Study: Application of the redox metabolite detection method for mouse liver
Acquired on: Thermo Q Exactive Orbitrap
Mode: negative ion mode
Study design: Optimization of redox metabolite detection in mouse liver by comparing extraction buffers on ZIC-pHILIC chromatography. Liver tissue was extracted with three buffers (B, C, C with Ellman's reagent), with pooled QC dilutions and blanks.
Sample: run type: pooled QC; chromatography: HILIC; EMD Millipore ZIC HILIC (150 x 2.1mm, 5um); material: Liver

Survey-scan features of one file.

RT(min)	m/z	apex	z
6.47	306.985	5.0e5	1
6.49	89.024	1.6e6	-
6.54	155.046	3.7e5	1
6.57	394.966	5.5e7	1
6.57	257.981	9.5e6	1
6.57	306.985	5.1e6	1
6.57	153.997	3.4e6	-
6.57	138.986	1.2e6	-
6.57	229.987	7.6e5	-
6.57	169.992	7.4e5	-
6.57	152.989	5.3e5	-
6.57	426.937	4.2e5	1
6.57	260.993	3.7e5	-
6.62	94.981	2.7e6	-
6.64	191.020	2.8e6	1
6.64	129.019	2.5e6	1
6.64	91.022	8.5e5	1
6.67	163.061	4.2e5	-
6.69	394.966	6.1e7	1
6.69	257.981	8.8e6	1
6.69	306.985	4.7e6	1
6.69	153.997	3.7e6	-
6.69	790.942	1.8e6	-
6.69	135.971	1.5e6	1
6.69	138.986	1.2e6	-
6.69	169.992	1.1e6	-
6.69	152.989	1.0e6	-
6.69	229.986	8.3e5	-
6.69	426.937	6.7e5	1
6.69	178.992	4.6e5	-
6.69	416.947	4.1e5	1
6.69	260.993	3.7e5	-
6.69	121.030	3.7e5	-
6.69	586.993	3.7e5	1
6.69	350.976	3.7e5	-
6.82	151.026	5.4e6	1
6.90	306.986	5.4e5	-
7.00	115.076	3.6e5	-
7.07	394.966	2.2e7	1
7.07	257.982	2.1e6	1
7.07	116.072	1.9e6	1
7.07	306.985	1.6e6	1
7.07	153.997	1.4e6	-
7.07	135.971	8.9e5	-
7.15	105.019	1.2e6	-
7.19	394.966	1.7e7	1
7.19	257.981	1.3e6	1
7.19	306.985	1.2e6	1
7.22	391.572	5.3e5	2
7.25	784.155	5.9e5	1
7.30	105.019	2.1e6	-
7.30	143.108	7.2e5	-
7.30	206.031	4.5e5	-
7.35	394.966	9.4e6	1
7.35	257.982	7.4e5	1
7.35	306.986	6.4e5	1
7.45	114.056	7.6e5	-
7.45	129.019	7.4e5	-
7.47	394.966	1.3e8	1
7.47	257.982	2.1e7	1
7.47	306.986	1.1e7	1
7.47	153.997	9.0e6	1
7.47	138.986	2.8e6	-
7.47	197.987	2.6e6	1
7.47	169.992	2.4e6	-
7.47	135.971	2.3e6	1
7.47	152.989	2.2e6	-
7.47	229.987	2.0e6	-
7.47	364.991	1.9e6	1
7.47	426.937	1.1e6	1
7.47	260.993	9.6e5	1
7.47	180.067	9.6e5	1
7.47	350.976	8.4e5	-
7.47	276.987	6.1e5	-
7.47	110.991	6.0e5	-
7.47	416.947	5.7e5	1
7.47	275.013	5.7e5	-
7.47	362.993	5.3e5	-
7.47	531.943	5.3e5	-
7.47	321.985	5.0e5	-
7.47	178.992	4.5e5	-
7.47	273.976	4.2e5	-
7.47	275.979	4.2e5	-
7.47	138.020	4.1e5	-
7.52	283.068	1.2e6	1
7.55	135.030	4.7e5	-
7.59	394.965	9.3e6	1
7.59	306.985	6.6e5	1
7.59	257.981	6.0e5	-
7.68	103.004	8.0e5	-
7.70	135.030	8.5e5	-
7.72	394.965	2.1e7	1
7.72	306.985	1.5e6	1
7.72	257.981	1.2e6	1
7.78	226.997	1.3e6	-
7.78	173.009	7.7e5	-
7.78	228.993	4.4e5	-
7.83	257.982	1.6e6	-
7.83	331.054	9.7e5	1
7.83	335.050	7.4e5	-
7.85	167.021	7.1e6	1
7.85	153.997	1.6e6	1
7.85	103.004	1.5e6	-
7.85	790.942	5.6e5	-
7.85	169.992	3.6e5	-
7.88	163.025	5.4e6	1
7.93	394.966	2.4e7	1
7.93	257.981	2.0e6	1
7.93	306.985	1.7e6	1
7.93	307.048	8.8e5	1
7.95	808.123	3.8e5	1
7.98	403.556	7.4e5	1
7.98	254.698	6.2e5	3
7.98	309.064	4.6e5	1
8.00	165.041	3.3e6	1
8.00	383.115	8.9e5	-
8.08	135.030	3.0e7	1
8.08	279.053	6.3e6	1
8.08	278.057	1.6e6	-
8.08	316.991	1.1e6	1
8.08	91.022	8.5e5	-
8.08	143.108	7.3e5	-
8.08	293.049	5.7e5	1
8.08	327.057	3.6e5	-
8.13	245.043	1.2e6	1
8.15	394.966	1.3e7	1
8.15	306.986	9.4e5	-
8.15	790.942	3.7e5	-
8.18	91.022	8.2e5	-
8.20	145.014	5.4e6	1
8.20	396.960	1.0e6	1
8.20	257.982	7.4e5	-
8.27	572.081	1.0e6	1
8.28	190.036	3.8e5	1
8.35	181.072	4.7e5	1
8.38	129.019	8.4e5	-
8.45	89.024	1.4e6	-
8.48	394.965	5.6e6	1
8.48	94.981	2.7e6	-
8.48	139.985	1.8e6	1
8.48	306.985	4.1e5	1
8.50	101.024	5.9e5	-
8.53	71.014	6.4e5	-
8.55	89.024	2.1e6	-
8.60	394.965	5.8e6	1
8.60	113.024	1.7e6	-
8.60	139.985	1.1e6	-
8.60	195.060	5.7e5	-
8.60	195.041	4.6e5	-
8.60	306.985	4.3e5	1
8.60	257.982	3.9e5	1
8.68	195.051	8.7e7	1
8.68	399.095	4.6e6	1
8.68	91.022	8.1e5	-
8.68	143.108	7.2e5	-
8.68	177.041	6.9e5	-
8.68	85.030	5.0e5	-
8.70	384.104	1.1e6	1
8.70	398.099	1.1e6	-
8.70	94.981	3.1e6	-
8.70	118.051	5.5e5	-
8.70	115.076	3.8e5	1
8.72	353.054	1.2e6	-
8.73	383.101	8.2e6	-
8.73	89.024	3.0e6	-
8.73	165.041	2.8e6	1
8.73	179.056	1.6e6	1
8.73	71.014	1.3e6	-
8.73	147.030	7.9e5	-
8.73	369.085	3.9e5	1
8.75	394.965	1.3e7	1
8.75	382.104	2.1e6	-
8.75	306.985	9.2e5	-
8.75	257.982	6.0e5	1
8.75	353.090	5.3e5	1
8.75	331.072	1.4e7	-
8.75	154.062	5.2e6	1
8.75	113.024	2.5e6	-
8.75	367.106	2.1e6	1
8.75	288.120	1.8e6	1
8.75	272.089	1.3e6	-
8.75	215.033	9.4e5	1
8.75	366.109	4.8e5	-
8.75	439.149	3.9e5	1
8.77	664.120	9.9e5	1
8.78	119.035	6.8e5	-
8.78	121.030	3.7e5	-
8.82	371.084	3.3e6	1
8.82	363.074	2.3e6	1
8.82	362.078	5.4e5	-
8.83	379.069	2.0e6	1
8.83	143.108	7.5e5	-
8.83	378.073	5.4e5	-
8.83	331.555	4.5e5	-
8.85	101.024	1.4e6	-
8.85	71.014	1.3e6	-
8.85	87.009	9.4e5	-
8.87	367.052	1.5e6	-
8.88	143.035	6.6e5	-
8.93	373.039	6.6e5	1
